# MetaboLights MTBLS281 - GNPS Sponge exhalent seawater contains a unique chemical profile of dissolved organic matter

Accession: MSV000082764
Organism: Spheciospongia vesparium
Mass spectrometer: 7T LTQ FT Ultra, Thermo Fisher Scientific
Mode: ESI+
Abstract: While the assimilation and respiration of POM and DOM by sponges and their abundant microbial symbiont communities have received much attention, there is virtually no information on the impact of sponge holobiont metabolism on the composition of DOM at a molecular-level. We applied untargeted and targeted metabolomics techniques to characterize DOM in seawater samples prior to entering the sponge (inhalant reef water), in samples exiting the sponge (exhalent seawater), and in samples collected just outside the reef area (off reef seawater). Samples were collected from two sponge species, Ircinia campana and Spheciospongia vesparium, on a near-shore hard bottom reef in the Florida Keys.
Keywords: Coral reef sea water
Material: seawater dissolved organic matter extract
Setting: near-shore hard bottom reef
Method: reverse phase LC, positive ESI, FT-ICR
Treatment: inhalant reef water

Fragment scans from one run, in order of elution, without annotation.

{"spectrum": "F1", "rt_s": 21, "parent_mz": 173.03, "m_z": [112.9240, 127.0961, 131.0322, 131.8834, 140.9895, 144.9631, 154.9483, 155.9996, 173.0293], "ab": [3, 4, 3, 100, 3, 4, 20, 3, 16]}

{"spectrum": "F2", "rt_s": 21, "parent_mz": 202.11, "m_z": [83.9982, 99.0406, 112.0194, 113.9460, 125.0092, 125.9577, 129.0115, 130.1027, 139.9521, 141.9179, 142.8513, 145.8614, 152.1349, 156.0462, 157.9365, 158.8862, 159.9838, 160.8055, 170.1039, 174.0782, 184.0758, 185.0927], "ab": [12, 5, 6, 6, 4, 35, 8, 8, 7, 28, 18, 7, 5, 21, 9, 17, 27, 27, 37, 19, 100, 18]}

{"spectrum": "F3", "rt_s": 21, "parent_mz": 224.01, "m_z": [138.0053, 139.9039, 153.0762, 162.8786, 164.8944, 166.0086, 168.1075, 177.1363, 178.0129, 179.0644, 180.1335, 181.0068, 181.9592, 182.9069, 191.9774, 195.0438, 196.1321, 200.8142, 205.0742, 205.9919, 206.9759, 208.1027], "ab": [7, 8, 7, 17, 30, 8, 8, 19, 20, 14, 9, 20, 20, 100, 8, 17, 18, 11, 44, 74, 24, 6]}

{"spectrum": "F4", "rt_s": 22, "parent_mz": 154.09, "m_z": [83.9649, 94.9992, 97.9864, 107.9733, 108.9230, 109.9652, 110.9889, 111.9262, 113.0131, 122.1072, 125.9760, 126.9646, 135.9229, 136.9153, 154.0862], "ab": [4, 3, 4, 4, 4, 8, 8, 100, 6, 3, 26, 4, 60, 15, 33]}

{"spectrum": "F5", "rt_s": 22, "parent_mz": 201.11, "m_z": [111.0063, 114.0973, 121.0394, 123.0427, 128.9696, 131.0587, 140.9876, 141.9514, 145.0413, 147.0192, 153.0908, 155.0328, 156.0517, 157.0492, 159.0268, 159.8933, 165.0143, 168.9605, 173.1027, 182.9210, 184.0972], "ab": [11, 3, 2, 2, 45, 4, 7, 3, 4, 4, 3, 12, 5, 5, 18, 35, 5, 10, 15, 100, 7]}

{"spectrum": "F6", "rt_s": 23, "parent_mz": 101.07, "m_z": [54.9045, 73.0140, 73.9131, 82.9105, 83.9330], "ab": [6, 12, 13, 100, 10]}

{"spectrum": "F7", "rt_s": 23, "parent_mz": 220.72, "m_z": [110.8894, 133.0845, 138.0116, 138.9909, 150.0454, 161.0670, 161.9325, 163.0056, 164.9885, 174.1450, 174.9070, 176.0076, 177.0584, 178.0142, 178.9348, 179.8486, 191.0593, 192.0754, 193.0298, 201.9904, 203.0339, 203.9941], "ab": [7, 6, 6, 11, 8, 11, 7, 11, 10, 9, 23, 15, 14, 36, 47, 6, 8, 33, 24, 64, 100, 8]}

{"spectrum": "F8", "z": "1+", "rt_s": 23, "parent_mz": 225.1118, "m_z": [109.1343, 127.1639, 136.9145, 149.1277, 151.0159, 164.0062, 165.0088, 166.0711, 167.0516, 169.0478, 179.1755, 180.1064, 181.0030, 181.9295, 183.0386, 183.9453, 188.9944, 193.1582, 197.0803, 206.1731, 206.9675, 207.9804], "ab": [3, 3, 3, 4, 4, 4, 24, 7, 3, 5, 16, 5, 12, 4, 21, 17, 14, 6, 31, 8, 100, 9]}

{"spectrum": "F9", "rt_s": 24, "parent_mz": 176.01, "m_z": [93.9757, 103.0740, 105.9383, 114.9862, 118.1257, 130.0506, 131.0140, 131.9641, 132.9859, 133.9395, 135.0267, 139.9472, 144.0453, 146.9919, 148.1054, 149.0085, 154.9171, 157.1035, 157.9323, 158.9294, 160.8986, 167.0072], "ab": [7, 5, 7, 6, 6, 35, 14, 10, 12, 73, 46, 10, 16, 9, 95, 14, 7, 7, 100, 51, 9, 12]}

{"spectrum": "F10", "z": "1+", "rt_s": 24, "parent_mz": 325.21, "m_z": [212.1149, 265.2605, 268.0980, 269.1287, 279.0701, 282.0286, 283.1830, 283.9608, 289.1902, 306.9834, 308.1977], "ab": [2, 4, 34, 100, 5, 3, 4, 3, 5, 12, 3]}

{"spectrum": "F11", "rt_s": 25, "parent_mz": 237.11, "m_z": [110.9325, 135.0704, 136.8709, 149.0709, 153.0339, 166.9580, 175.1021, 177.1214, 178.0661, 181.1366, 191.0248, 192.0689, 192.9970, 194.2064, 195.0166, 195.8481, 201.1904, 207.0383, 209.0243, 209.8432, 218.9828, 220.0319], "ab": [5, 5, 8, 5, 4, 5, 5, 16, 14, 5, 21, 8, 10, 7, 29, 12, 5, 3, 40, 3, 100, 9]}

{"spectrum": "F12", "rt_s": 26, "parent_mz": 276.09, "m_z": [93.9393, 171.0945, 176.0344, 189.1537, 191.0185, 198.0851, 202.0732, 204.2060, 206.2198, 214.1355, 216.0201, 220.0222, 226.1521, 230.0566, 231.1992, 232.0067, 234.0236, 234.9309, 244.2553, 248.1565, 258.0587, 258.8805], "ab": [7, 7, 8, 8, 5, 5, 6, 5, 5, 6, 10, 8, 6, 45, 15, 14, 20, 28, 12, 32, 100, 13]}

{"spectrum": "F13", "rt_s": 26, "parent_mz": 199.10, "m_z": [68.9280, 72.0145, 80.9495, 83.0733, 93.0970, 95.0481, 97.0122, 99.9379, 107.0309, 111.0665, 113.9782, 121.0414, 123.0425, 135.0349, 139.0914, 153.0788, 154.9271, 156.9839, 157.9099, 163.1575, 171.1483, 181.0765], "ab": [9, 7, 10, 17, 8, 11, 28, 8, 12, 16, 7, 12, 7, 8, 11, 13, 8, 11, 39, 34, 15, 100]}

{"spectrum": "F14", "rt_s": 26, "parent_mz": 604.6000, "m_z": [387.0328, 440.1203, 486.8022, 491.2299, 506.7604, 514.9650, 516.6667, 539.9080, 561.4129, 568.0000, 573.8176, 583.5504, 584.2372, 587.0082], "ab": [15, 8, 12, 30, 19, 36, 4, 29, 50, 3, 29, 28, 71, 100]}

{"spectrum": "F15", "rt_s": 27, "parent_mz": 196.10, "m_z": [96.9316, 97.8933, 110.0066, 112.1135, 124.0530, 125.9701, 134.8809, 135.9739, 137.0791, 137.9307, 139.9405, 150.0686, 151.1209, 152.0168, 153.0119, 154.0010, 154.8775, 161.0549, 164.0532, 168.0242, 177.9499, 179.0165], "ab": [4, 4, 6, 5, 6, 5, 5, 17, 19, 5, 6, 18, 16, 10, 16, 76, 62, 11, 13, 28, 100, 21]}

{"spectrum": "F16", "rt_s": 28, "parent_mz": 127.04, "m_z": [70.9838, 80.9431, 82.9317, 84.0393, 84.9201, 96.9951, 98.9772, 99.9244, 108.9012, 110.0735], "ab": [2, 5, 4, 2, 10, 2, 10, 4, 100, 3]}

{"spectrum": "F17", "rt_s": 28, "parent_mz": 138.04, "m_z": [68.9446, 81.8724, 94.0143, 94.8966, 95.9254, 96.8976, 109.9026, 111.0806, 119.9407, 120.9663], "ab": [7, 6, 3, 2, 100, 17, 29, 8, 27, 5]}

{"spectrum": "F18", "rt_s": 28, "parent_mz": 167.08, "m_z": [84.9855, 96.9813, 106.9784, 107.9065, 108.9267, 110.9655, 120.9654, 122.8914, 124.0313, 124.9046, 125.8548, 134.9592, 137.0512, 138.9787, 140.0858, 148.9862, 150.0268], "ab": [3, 3, 5, 3, 4, 49, 13, 6, 5, 100, 48, 3, 2, 21, 11, 44, 13]}

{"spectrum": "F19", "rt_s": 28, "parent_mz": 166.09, "m_z": [83.9543, 95.9727, 96.9534, 99.0345, 107.0747, 108.0204, 110.0632, 115.9794, 119.9693, 121.0857, 121.9535, 123.1165, 124.0012, 126.1443, 128.0606, 133.9750, 135.0376, 136.8695, 137.9224, 139.0536, 147.9576, 148.9695], "ab": [5, 13, 5, 3, 3, 7, 10, 12, 20, 7, 9, 8, 100, 18, 4, 4, 7, 6, 81, 7, 75, 39]}

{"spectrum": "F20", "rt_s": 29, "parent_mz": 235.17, "m_z": [110.9756, 122.9998, 146.9415, 151.0959, 165.0348, 171.1648, 175.1668, 176.1077, 176.9957, 179.0417, 189.0583, 190.1675, 191.1413, 191.9424, 193.0300, 193.9239, 198.8813, 203.0284, 207.0596, 207.8262, 217.0277, 218.0343], "ab": [4, 7, 9, 4, 7, 7, 15, 5, 9, 77, 29, 5, 9, 9, 57, 12, 6, 10, 33, 4, 100, 8]}

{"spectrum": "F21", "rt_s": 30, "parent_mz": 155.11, "m_z": [81.0257, 83.9731, 85.0099, 94.9086, 97.0487, 98.9359, 108.9617, 110.0936, 110.9263, 112.1090, 112.9383, 113.8571, 119.0526, 122.9687, 126.9451, 127.9525, 137.0344, 137.9910], "ab": [4, 2, 3, 16, 5, 7, 46, 3, 12, 4, 20, 53, 2, 7, 25, 3, 100, 5]}

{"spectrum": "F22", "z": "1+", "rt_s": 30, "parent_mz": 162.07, "m_z": [71.8869, 101.0113, 115.9205, 118.9020, 119.8795, 120.9357, 126.1293, 134.0564, 135.0877, 136.8746, 137.9339, 140.9770, 143.9454, 144.9026], "ab": [4, 4, 3, 45, 100, 7, 2, 11, 5, 3, 6, 6, 20, 9]}

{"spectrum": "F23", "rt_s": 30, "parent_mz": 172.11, "m_z": [72.0157, 86.0736, 87.9650, 88.9397, 89.9513, 94.9958, 111.8819, 113.0033, 115.9522, 126.1006, 127.0063, 128.0150, 128.8842, 129.8895, 130.8929, 135.9774, 140.0632, 142.1261, 144.1259, 144.9547, 153.9379, 154.9531], "ab": [4, 5, 6, 14, 23, 7, 24, 14, 9, 26, 4, 4, 5, 23, 37, 16, 7, 6, 18, 7, 100, 31]}

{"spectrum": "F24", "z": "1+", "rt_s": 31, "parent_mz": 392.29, "m_z": [148.9447, 150.0209, 156.1806, 167.0344, 195.1593, 209.0630, 245.1592, 279.1137, 279.9321, 288.7906, 303.3385, 309.2024, 310.0115, 322.6834, 328.1184, 337.1091, 346.4020, 348.1154, 349.1420, 351.0431, 355.8629, 374.2631], "ab": [100, 32, 6, 8, 4, 7, 6, 29, 27, 5, 4, 7, 6, 7, 7, 3, 10, 6, 5, 16, 4, 34]}

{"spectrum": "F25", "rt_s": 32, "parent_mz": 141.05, "m_z": [57.0073, 80.9256, 83.0179, 94.9317, 96.9712, 97.9753, 98.9588, 99.9367, 108.8745, 111.0289, 113.0011, 113.9753, 122.9177, 124.0245], "ab": [3, 12, 4, 29, 7, 10, 21, 6, 36, 3, 31, 5, 100, 10]}

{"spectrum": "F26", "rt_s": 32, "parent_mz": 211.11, "m_z": [109.0030, 109.9925, 113.0885, 123.0236, 124.9739, 126.0325, 137.8584, 152.1164, 153.1743, 164.9976, 166.0647, 167.1727, 167.8656, 169.1037, 169.8953, 174.9965, 178.9146, 180.9652, 183.0444, 184.0392, 193.0525, 194.0170], "ab": [6, 4, 3, 3, 7, 7, 4, 6, 5, 19, 8, 5, 6, 40, 9, 11, 12, 9, 19, 7, 100, 21]}

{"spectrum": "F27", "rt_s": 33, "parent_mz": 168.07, "m_z": [95.9071, 97.8541, 107.9785, 111.9219, 121.9819, 123.9222, 124.9126, 125.9236, 126.9229, 137.9459, 139.9666, 149.9749, 150.9495], "ab": [2, 4, 2, 4, 3, 7, 2, 100, 4, 8, 7, 37, 6]}

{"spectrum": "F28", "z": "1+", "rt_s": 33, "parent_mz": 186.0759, "m_z": [59.9307, 97.9990, 113.9804, 125.9590, 126.8700, 137.9676, 140.0764, 141.9645, 143.1326, 144.1153, 150.0874, 154.0309, 156.0614, 158.0551, 167.9401, 168.9971], "ab": [2, 3, 2, 25, 8, 8, 5, 17, 2, 31, 4, 3, 2, 5, 100, 5]}

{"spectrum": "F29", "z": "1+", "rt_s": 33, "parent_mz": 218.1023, "m_z": [125.9329, 137.8848, 147.9479, 148.9817, 158.0151, 159.1400, 162.0741, 167.9801, 172.0555, 174.0792, 175.0546, 175.9869, 176.8351, 182.0030, 186.0198, 188.0096, 190.0219, 200.0768, 200.9867, 202.1769, 203.1145], "ab": [22, 14, 2, 2, 2, 6, 4, 100, 7, 4, 4, 17, 24, 5, 40, 3, 13, 48, 15, 2, 2]}

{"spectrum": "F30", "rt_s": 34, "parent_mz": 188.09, "m_z": [59.9746, 83.8738, 97.9701, 110.0387, 111.0306, 126.0296, 128.0018, 129.0270, 141.9250, 143.0018, 144.0433, 145.9665, 146.8387, 155.8992, 160.0228, 169.9319, 170.9948], "ab": [4, 3, 3, 4, 6, 42, 14, 7, 32, 5, 8, 18, 7, 6, 15, 100, 18]}
